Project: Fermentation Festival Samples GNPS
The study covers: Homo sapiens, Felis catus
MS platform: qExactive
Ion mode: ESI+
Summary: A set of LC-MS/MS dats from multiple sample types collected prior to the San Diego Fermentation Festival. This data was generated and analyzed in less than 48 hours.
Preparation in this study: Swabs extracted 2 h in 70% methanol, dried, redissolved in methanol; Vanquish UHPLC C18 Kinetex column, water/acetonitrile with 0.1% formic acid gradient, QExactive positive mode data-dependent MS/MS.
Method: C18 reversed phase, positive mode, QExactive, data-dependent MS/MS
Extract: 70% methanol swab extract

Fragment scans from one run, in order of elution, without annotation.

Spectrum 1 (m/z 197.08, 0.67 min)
mz,intensity
151.0390,100
179.0700,59
197.0800,40
125.0598,31
179.1060,27
137.0961,23
151.0750,18
109.0651,17
137.0596,17
133.1010,15

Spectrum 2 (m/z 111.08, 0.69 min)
mz,intensity
111.0806,100
106.0044,2
101.0256,2
105.0447,2

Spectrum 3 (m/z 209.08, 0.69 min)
mz,intensity
209.0784,100
123.0806,47
151.0752,43
109.0650,38
149.0959,37
151.1119,27
194.0575,23
191.1063,22
177.0545,18
145.1011,18

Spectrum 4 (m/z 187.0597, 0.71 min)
mz,intensity
155.0337,100
127.0390,44
123.0805,40
141.0545,19
151.0752,13
169.0858,8
141.0908,7
187.0603,6
105.0703,5
109.0285,4

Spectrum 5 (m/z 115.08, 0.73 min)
mz,intensity
115.0756,100
115.0947,27
114.9714,21
115.0539,3
115.1231,3

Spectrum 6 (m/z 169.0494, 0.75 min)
mz,intensity
141.0545,100
169.0493,75
109.0287,29
126.0312,17
123.0806,7
154.0260,7
111.0443,6
109.0652,5
111.0079,5
107.0857,5

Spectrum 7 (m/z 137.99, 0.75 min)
mz,intensity
114.9711,100
137.9868,62
110.0603,59

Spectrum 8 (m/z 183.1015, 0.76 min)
mz,intensity
165.0909,100
125.0598,95
183.1015,74
137.0961,67
123.0806,66
155.1065,33
147.0803,28
113.9639,21
109.1014,19
119.0857,18

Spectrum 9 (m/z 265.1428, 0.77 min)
mz,intensity
265.1414,100
175.0753,97
135.0804,81
187.1117,65
203.1064,61
161.0958,56
175.1116,56
159.1168,55
165.0908,51
201.1270,51

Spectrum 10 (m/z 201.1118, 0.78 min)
mz,intensity
183.1014,100
155.1065,57
165.0908,54
137.0960,38
123.0805,33
127.0754,32
141.0908,30
125.0597,22
119.0857,15
109.1014,14

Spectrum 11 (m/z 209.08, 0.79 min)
mz,intensity
209.0786,100
123.0806,50
151.0752,35
109.0652,34
151.1114,31
149.0960,27
133.1010,19
194.0578,19
107.0858,17
191.1065,17

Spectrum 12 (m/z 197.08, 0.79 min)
mz,intensity
151.0389,100
179.0702,46
125.0597,35
197.0800,29
179.1063,28
137.0960,19
151.0751,18
109.0651,16
161.0959,14
133.1011,13

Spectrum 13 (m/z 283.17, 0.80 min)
mz,intensity
265.1408,100
133.0859,72
225.1095,14
247.1324,11
165.0904,7
207.1011,6
177.1121,5
265.1083,4

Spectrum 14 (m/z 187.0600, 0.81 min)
mz,intensity
155.0338,100
127.0391,44
141.0546,18
123.0806,15
151.0752,6
187.0601,5
109.0288,5
141.0907,4
169.0494,4
127.0752,3

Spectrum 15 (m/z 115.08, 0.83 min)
mz,intensity
113.0359,100

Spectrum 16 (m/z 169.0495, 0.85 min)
mz,intensity
141.0545,100
169.0493,79
109.0287,30
126.0312,18
109.0651,7
111.0443,6
154.0259,6
111.0079,6
125.0598,4
107.0858,3

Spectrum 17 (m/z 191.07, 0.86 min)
mz,intensity
167.9769,100
139.9821,51
116.9664,30
191.0680,21
154.9691,8
173.0963,5
105.9631,5
131.0854,4
145.1026,4
149.0961,4

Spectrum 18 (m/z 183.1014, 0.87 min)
mz,intensity
165.0909,100
125.0598,86
183.1014,70
123.0806,68
137.0961,60
147.0804,32
155.1066,28
113.9640,26
119.0857,21
123.0442,15

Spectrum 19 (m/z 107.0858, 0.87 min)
mz,intensity
107.0858,100
105.0702,51
105.0451,1

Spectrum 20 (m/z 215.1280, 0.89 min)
mz,intensity
127.1118,100
155.1065,99
215.1255,95
179.1065,67
118.9632,62
109.1013,43
155.0704,41
137.0961,39
197.1171,37
151.1121,37

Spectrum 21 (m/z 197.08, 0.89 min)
mz,intensity
151.0389,100
179.0702,44
125.0598,29
179.1062,26
197.0800,26
137.0961,17
151.0753,14
151.1116,12
133.1010,11
161.0960,10

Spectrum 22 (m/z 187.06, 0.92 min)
mz,intensity
155.0338,100
127.0391,42
141.0545,18
123.0806,13
109.0287,5
151.0753,5
187.0603,5
169.0494,4
141.0909,4
112.0158,3

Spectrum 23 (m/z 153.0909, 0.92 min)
mz,intensity
125.0598,100
111.0443,92
153.0909,48
107.0858,45
135.0804,34
111.0807,22
135.1167,19
109.1015,17
109.0651,13
125.0961,13

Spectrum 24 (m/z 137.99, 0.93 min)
mz,intensity
114.9711,100
137.9868,66
110.0604,39

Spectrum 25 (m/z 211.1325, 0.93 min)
mz,intensity
169.1221,100
109.0651,98
135.0803,76
153.0911,63
114.9712,58
133.1013,55
200.9185,49
193.1216,46
193.0856,44
151.1116,42

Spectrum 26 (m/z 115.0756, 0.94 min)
mz,intensity
115.0756,100
115.0947,22
114.9717,17
115.0539,3

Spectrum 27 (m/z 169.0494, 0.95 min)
mz,intensity
141.0546,100
169.0494,80
109.0287,29
126.0312,18
154.0259,6
111.0079,6
125.0597,6
111.0443,5
107.0857,3
123.0806,2

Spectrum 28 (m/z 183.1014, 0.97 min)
mz,intensity
165.0910,100
125.0598,86
183.1014,68
123.0805,65
137.0960,59
113.9639,34
155.1065,29
147.0804,29
119.0857,23
123.0442,21

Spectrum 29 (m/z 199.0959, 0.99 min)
mz,intensity
181.0858,100
140.0467,75
135.0804,56
163.0751,52
139.0754,36
111.0807,33
153.0909,32
199.0959,20
155.0701,18
123.0443,17

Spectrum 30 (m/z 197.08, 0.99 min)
mz,intensity
151.0389,100
179.0701,46
125.0598,29
197.0802,19
179.1062,14
137.0961,11
151.0750,9
151.1118,8
133.1014,7
161.0958,6

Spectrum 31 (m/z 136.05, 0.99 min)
mz,intensity
108.0891,100
131.0187,97
136.0472,95
128.9861,42
116.0021,38
110.9755,35
120.0277,25

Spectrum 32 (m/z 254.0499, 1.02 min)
mz,intensity
185.0286,100
116.9664,59
231.0334,10
142.9819,8
213.0231,7
167.0180,3
231.0543,3
128.9659,3

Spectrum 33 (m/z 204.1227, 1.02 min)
mz,intensity
158.1174,100
123.0806,78
187.0961,56
139.9821,47
169.0858,39
151.0749,35
141.0908,31
116.9661,6
105.0703,5
169.1221,5

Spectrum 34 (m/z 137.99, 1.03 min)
mz,intensity
114.9711,100
137.9868,66
110.0603,35

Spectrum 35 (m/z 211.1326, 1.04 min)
mz,intensity
169.1222,100
109.0651,81
135.0805,66
114.9711,54
153.0909,47
151.1117,33
193.1220,32
133.1011,32
211.1306,26
193.0857,24

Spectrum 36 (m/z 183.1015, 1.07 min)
mz,intensity
165.0909,100
125.0597,99
183.1014,78
123.0805,70
137.0960,69
113.9639,46
155.1064,34
147.0803,28
123.0442,24
119.0857,23

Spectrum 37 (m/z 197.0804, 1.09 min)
mz,intensity
151.0389,100
179.0701,45
125.0598,31
197.0804,17
179.1055,7
151.0746,6
137.0962,5
151.1116,4
161.0959,4
133.1011,4

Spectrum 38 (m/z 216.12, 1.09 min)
mz,intensity
181.0858,100
199.0963,17
163.0751,10
133.0076,8
139.0755,7
192.9483,7
198.1486,7
135.0804,6
153.0909,4
111.0805,2

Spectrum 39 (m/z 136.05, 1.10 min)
mz,intensity
128.9858,100
110.9757,66
131.0190,65
136.0477,32
108.0892,30
107.0502,16
107.0860,14

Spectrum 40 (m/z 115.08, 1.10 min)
mz,intensity
110.9756,100

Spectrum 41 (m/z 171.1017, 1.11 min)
mz,intensity
125.0962,100
107.0858,89
153.0909,67
143.1066,53
171.1008,52
111.0807,33
135.0805,24
111.0445,17
139.0388,16
142.9814,16

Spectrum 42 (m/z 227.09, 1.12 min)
mz,intensity
167.0702,100
181.0495,80
209.0807,60
123.0806,49
155.0702,41
178.0624,41
209.1159,37
125.0597,34
227.0919,33
181.0854,31

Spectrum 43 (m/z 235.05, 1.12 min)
mz,intensity
189.0432,100
207.0537,73
235.0477,58
161.0484,39
225.0637,28
171.0325,25
143.0703,24
217.0379,23
102.9706,18
224.8988,16

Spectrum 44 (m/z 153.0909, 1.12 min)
mz,intensity
111.0443,100
125.0598,97
153.0908,50
107.0858,49
135.0804,40
111.0806,22
135.1168,21
109.1014,19
125.0961,16
109.0652,9

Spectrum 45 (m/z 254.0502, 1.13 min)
mz,intensity
116.9663,100
185.0287,74
231.0330,15
213.0231,7
128.9661,6
231.0538,5
167.0178,4
170.9765,3
195.0134,3
208.0448,3

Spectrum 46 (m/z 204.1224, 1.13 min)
mz,intensity
158.1174,100
187.0965,73
123.0806,69
139.9822,62
151.0753,45
169.0860,38
141.0908,37
132.1021,7
116.9662,5
127.0751,5

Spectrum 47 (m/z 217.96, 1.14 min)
mz,intensity
194.9434,100
183.1016,81
217.9592,22
165.0910,17
135.0033,11
155.1066,10
176.9330,9
153.0138,8
212.9538,6
137.0964,5

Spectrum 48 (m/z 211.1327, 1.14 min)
mz,intensity
169.1223,100
109.0651,75
135.0805,71
153.0911,48
114.9710,43
133.1012,39
151.1117,38
193.1224,32
200.9183,31
193.0858,27

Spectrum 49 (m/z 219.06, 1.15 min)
mz,intensity
195.9433,100
184.1051,63
201.0015,30
219.0638,29
194.9434,20
166.0944,16
172.9425,15
156.1105,7
203.1426,7
191.0586,6

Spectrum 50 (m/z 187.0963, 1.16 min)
mz,intensity
123.0805,100
151.0753,37
169.0858,17
141.0909,15
105.0702,10
187.0970,10
127.0752,5
109.0651,3
133.0648,3
109.1016,3

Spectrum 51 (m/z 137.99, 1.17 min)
mz,intensity
114.9711,100
137.9868,64
110.0603,20

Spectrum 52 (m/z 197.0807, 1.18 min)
mz,intensity
151.0389,100
179.0701,43
125.0598,30
197.0807,15
151.0743,5
137.0961,3
179.1045,3
149.0596,2
109.1015,2

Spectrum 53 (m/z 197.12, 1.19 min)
mz,intensity
151.0390,100
179.0702,39
125.0598,28
151.0743,4
137.0961,3
110.0364,3
149.0596,2

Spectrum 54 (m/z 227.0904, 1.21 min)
mz,intensity
167.0701,100
209.0810,66
178.0623,53
181.0495,50
123.0807,45
227.0897,40
155.0701,40
181.0854,28
151.1118,27
125.0598,26

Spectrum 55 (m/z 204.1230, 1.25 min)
mz,intensity
158.1175,100
123.0806,94
187.0964,84
169.0857,51
139.9821,49
151.0753,46
141.0911,28
132.1018,5
105.0703,5
116.9662,5

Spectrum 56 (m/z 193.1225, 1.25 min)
mz,intensity
135.0803,100
133.1014,40
193.1218,33
147.1167,31
175.1111,24
169.9731,24
105.0702,21
147.0799,18
119.0857,16
107.0858,13

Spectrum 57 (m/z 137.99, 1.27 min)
mz,intensity
114.9711,100
137.9868,63
110.0603,18

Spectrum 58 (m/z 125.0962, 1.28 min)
mz,intensity
125.0962,100
107.0858,54
105.0703,9
109.0650,5
111.0441,4
107.0493,2
114.9712,2

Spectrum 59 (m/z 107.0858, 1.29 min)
mz,intensity
107.0858,100
105.0702,51
105.0449,2

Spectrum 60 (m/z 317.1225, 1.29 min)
mz,intensity
194.0574,100
197.0809,72
209.0808,50
263.0910,42
182.0572,27
167.0705,25
185.0808,18
235.0967,18
178.0621,15
251.0913,15

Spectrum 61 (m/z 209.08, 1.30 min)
mz,intensity
209.0789,100
194.0572,85
178.0622,47
123.0804,36
151.1117,22
151.0753,22
149.0961,18
133.1012,17
181.0854,17
109.0650,17

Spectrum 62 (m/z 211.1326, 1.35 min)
mz,intensity
169.1221,100
135.0804,79
109.0650,71
153.0909,55
133.1012,39
151.1116,37
193.1221,27
200.9186,24
211.1318,21
175.1115,19

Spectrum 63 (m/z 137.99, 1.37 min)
mz,intensity
114.9711,100
137.9868,65
110.0603,15

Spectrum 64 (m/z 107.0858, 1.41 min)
mz,intensity
107.0858,100
105.0702,52
105.0451,1

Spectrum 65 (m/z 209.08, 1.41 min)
mz,intensity
194.0572,100
209.0796,69
178.0623,60
123.0805,23
166.0622,19
181.0856,18
151.1117,17
179.0336,16
109.0649,14
151.0755,12

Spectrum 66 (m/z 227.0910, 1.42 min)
mz,intensity
167.0702,100
178.0623,68
209.0807,52
181.0494,24
155.0701,23
195.0651,22
181.0856,21
166.0623,18
139.0754,15
227.0909,15

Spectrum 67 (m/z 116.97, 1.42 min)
mz,intensity
116.9663,100
115.0542,15

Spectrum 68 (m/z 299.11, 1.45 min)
mz,intensity
194.0573,100
251.0911,35
209.0807,33
192.0779,30
197.0807,26
223.0960,26
236.0681,22
235.0963,21
208.0734,18
220.0730,14

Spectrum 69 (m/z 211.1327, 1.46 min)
mz,intensity
169.1221,100
109.0651,65
153.0909,61
135.0803,47
151.1117,37
133.1011,28
200.9185,26
211.1312,24
193.1221,23
175.1117,14

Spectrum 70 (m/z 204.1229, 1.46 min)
mz,intensity
158.1174,100
123.0804,36
187.0963,26
139.9820,23
141.0909,14
151.0754,12
169.0859,11
132.1016,7
105.0706,4

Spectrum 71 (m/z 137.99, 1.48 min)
mz,intensity
114.9711,100
137.9868,64
110.0605,12

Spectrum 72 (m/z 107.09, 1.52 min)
mz,intensity
105.0702,100
105.0454,3

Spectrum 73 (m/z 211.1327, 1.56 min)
mz,intensity
169.1222,100
109.0651,78
135.0803,49
153.0910,46
151.1116,37
211.1315,28
133.1011,27
200.9184,25
193.1221,25
175.1116,15

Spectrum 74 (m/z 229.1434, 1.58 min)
mz,intensity
169.1222,100
153.0908,65
109.0651,61
151.1115,39
200.9187,37
135.0803,34
229.1408,26
109.1015,24
218.9290,23
133.1012,20

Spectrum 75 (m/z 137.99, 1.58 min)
mz,intensity
114.9711,100
137.9868,65
110.0602,10

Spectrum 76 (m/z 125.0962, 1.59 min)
mz,intensity
125.0962,100
107.0858,75
105.0702,9
111.0443,6
109.0650,5
107.0492,2

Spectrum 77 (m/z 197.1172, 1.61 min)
mz,intensity
179.1064,100
137.0959,97
133.1012,89
109.1012,82
151.0753,80
197.1164,76
151.1115,62
179.0704,51
109.0649,47
119.0854,38

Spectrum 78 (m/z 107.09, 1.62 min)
mz,intensity
105.0702,100
105.0450,8

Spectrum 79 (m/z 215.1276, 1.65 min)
mz,intensity
127.1117,100
155.1063,79
179.1064,72
151.1114,58
197.1172,50
137.0958,42
133.1011,31
215.1262,31
109.1014,27
154.1224,24

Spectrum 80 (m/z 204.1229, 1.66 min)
mz,intensity
123.0805,100
187.0963,75
141.0908,40
158.1173,31
151.0753,29
169.0857,29
139.9821,20
105.0702,7
143.1066,5
132.1019,5

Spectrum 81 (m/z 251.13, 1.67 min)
mz,intensity
177.0221,100
195.0328,52
219.1012,32
233.1164,25
223.0271,17
241.0372,16
201.0906,14
173.0960,13
107.0494,13
233.0282,10

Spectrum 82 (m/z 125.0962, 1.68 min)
mz,intensity
125.0962,100
107.0858,69
105.0703,8
109.0650,5
114.9708,1
107.0495,1

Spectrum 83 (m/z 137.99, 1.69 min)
mz,intensity
114.9710,100
137.9867,63
110.0603,11

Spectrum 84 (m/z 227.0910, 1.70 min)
mz,intensity
181.0493,100
155.0701,74
140.0467,44
209.0806,31
227.0909,11
123.0806,11
167.0701,11
123.0441,10
209.1137,8
151.1116,8

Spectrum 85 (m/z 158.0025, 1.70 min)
mz,intensity
125.0025,100
106.9922,76
111.9684,7
102.0917,5
158.0028,4

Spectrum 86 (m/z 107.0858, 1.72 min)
mz,intensity
107.0858,100
105.0702,54
105.0451,3

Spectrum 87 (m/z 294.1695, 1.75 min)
mz,intensity
294.1693,100
149.0596,55
165.0545,40
277.1430,25
259.1325,18
241.1224,15
163.0752,15
276.1594,9
161.0592,7
164.0700,6

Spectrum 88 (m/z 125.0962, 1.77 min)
mz,intensity
125.0961,100
107.0858,94
105.0702,12
109.0649,5

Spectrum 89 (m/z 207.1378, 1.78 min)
mz,intensity
149.0960,100
207.1378,79
123.0806,18
107.0858,14
189.1274,14
165.1272,12
147.1167,9
161.1323,8
119.0855,8
121.1011,7

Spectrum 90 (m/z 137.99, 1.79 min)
mz,intensity
114.9711,100
137.9868,65
110.0603,11

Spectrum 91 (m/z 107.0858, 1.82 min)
mz,intensity
107.0858,100
105.0702,47
105.0450,3

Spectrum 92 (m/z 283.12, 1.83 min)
mz,intensity
265.1407,100
283.1159,34
247.1321,4
207.0988,2

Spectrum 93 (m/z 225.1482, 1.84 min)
mz,intensity
207.1377,100
149.0961,92
123.0805,92
121.1012,55
119.0857,48
165.1272,40
161.1322,39
107.0858,35
189.1271,34
109.0652,29

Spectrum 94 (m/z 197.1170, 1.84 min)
mz,intensity
179.1063,100
133.1011,92
197.1164,78
137.0960,73
151.1116,65
109.1014,59
161.0960,50
109.0649,43
119.0857,34
137.0597,33

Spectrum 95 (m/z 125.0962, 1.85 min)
mz,intensity
125.0962,100
107.0858,43
105.0702,5
107.0497,3
109.0651,2

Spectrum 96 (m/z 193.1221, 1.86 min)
mz,intensity
193.1223,100
147.1165,98
133.1012,82
105.0701,73
175.1117,61
107.0857,49
169.9726,46
165.1274,42
135.0804,42
157.1008,39

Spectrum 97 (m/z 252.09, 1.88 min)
mz,intensity
120.0809,100
206.0810,90
188.0704,53
146.0598,15
228.9131,5
200.9185,5
229.0548,4
118.0649,4
166.0866,4
218.9285,3

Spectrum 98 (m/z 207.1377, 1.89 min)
mz,intensity
149.0960,100
207.1377,79
123.0805,18
107.0858,14
189.1270,11
165.1272,11
119.0857,9
147.1166,9
161.1322,9
121.1011,7

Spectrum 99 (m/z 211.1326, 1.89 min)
mz,intensity
153.0909,100
193.1222,75
211.1310,59
125.0598,49
133.1012,47
140.0466,42
109.0651,38
175.1115,36
135.0804,34
165.1274,32

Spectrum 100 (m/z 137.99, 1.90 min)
mz,intensity
114.9711,100
137.9868,66
110.0604,11
116.9662,2

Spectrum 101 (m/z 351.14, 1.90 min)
mz,intensity
239.1063,100
283.0962,85
315.1223,61
255.1012,44
351.1399,33
211.1115,22
303.1221,21
209.0957,19
167.0702,19
227.1066,18

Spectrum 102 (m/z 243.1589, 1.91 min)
mz,intensity
149.0960,100
207.1378,99
125.0962,37
123.0806,37
167.1067,31
153.0909,30
109.0651,28
143.1065,23
101.0600,22
107.0858,22

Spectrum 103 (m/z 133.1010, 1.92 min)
mz,intensity
105.0702,100
133.1012,89
131.0854,10
122.0490,3
117.0703,3
103.0549,2

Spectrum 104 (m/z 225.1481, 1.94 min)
mz,intensity
207.1376,100
123.0805,85
149.0960,78
121.1013,60
119.0857,45
161.1323,41
139.0752,36
107.0858,34
165.1272,33
125.0962,32

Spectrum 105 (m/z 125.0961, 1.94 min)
mz,intensity
125.0962,100
107.0858,41
105.0700,5
109.0652,3

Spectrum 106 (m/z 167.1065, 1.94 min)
mz,intensity
107.0858,100
167.1065,100
149.0960,81
109.0651,73
105.0338,52
121.1013,50
125.0962,29
131.0856,23
123.0806,22
149.0598,18

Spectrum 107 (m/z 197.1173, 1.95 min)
mz,intensity
179.1066,100
137.0961,87
197.1159,70
109.1015,68
151.1117,68
133.1012,67
161.0960,46
119.0857,44
109.0650,30
107.0859,29

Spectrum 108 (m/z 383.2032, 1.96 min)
mz,intensity
383.2040,100
365.1932,12
365.1564,3
177.0549,1
325.1615,1

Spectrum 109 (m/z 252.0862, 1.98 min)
mz,intensity
206.0810,100
120.0809,98
188.0705,53
146.0599,17
229.0551,12
200.9183,7
228.9129,6
192.0655,4
211.0436,4
166.0860,4

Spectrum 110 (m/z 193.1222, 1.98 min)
mz,intensity
147.1166,100
133.1013,75
193.1221,73
105.0702,65
175.1116,63
135.0804,48
119.0858,37
157.1011,34
107.0858,31
133.0646,29

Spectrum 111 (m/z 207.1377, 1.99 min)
mz,intensity
149.0961,100
207.1378,77
123.0806,18
107.0859,15
165.1274,13
189.1273,12
119.0857,10
161.0960,10
147.1167,9
121.1012,8

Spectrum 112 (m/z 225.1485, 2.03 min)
mz,intensity
207.1378,100
123.0805,55
149.0960,55
121.1013,40
139.0753,32
119.0857,32
161.1324,30
165.1273,28
125.0962,26
107.0858,26

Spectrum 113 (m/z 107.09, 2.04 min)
mz,intensity
105.0702,100
105.0453,7

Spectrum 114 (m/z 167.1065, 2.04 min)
mz,intensity
167.1065,100
107.0858,91
149.0960,84
121.1013,60
109.0650,59
105.0338,31
125.0962,29
123.0805,19
131.0856,19
121.0649,12

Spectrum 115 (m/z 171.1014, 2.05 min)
mz,intensity
125.0962,100
143.1065,81
107.0858,64
153.0909,38
171.1010,23
111.0806,14
111.0444,9
135.0804,8
153.1268,6
109.1016,6

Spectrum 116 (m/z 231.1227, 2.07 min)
mz,intensity
175.0964,100
111.0807,83
157.0858,60
213.1117,59
231.1200,57
121.1013,44
167.1065,27
149.0961,24
139.1115,23
139.0751,20

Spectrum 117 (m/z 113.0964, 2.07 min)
mz,intensity
113.0964,100
113.0599,58
113.0233,18

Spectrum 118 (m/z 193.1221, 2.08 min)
mz,intensity
147.1168,100
105.0702,61
175.1116,51
193.1220,36
133.1011,35
119.0858,33
157.1011,32
161.0596,29
107.0859,28
133.0649,27
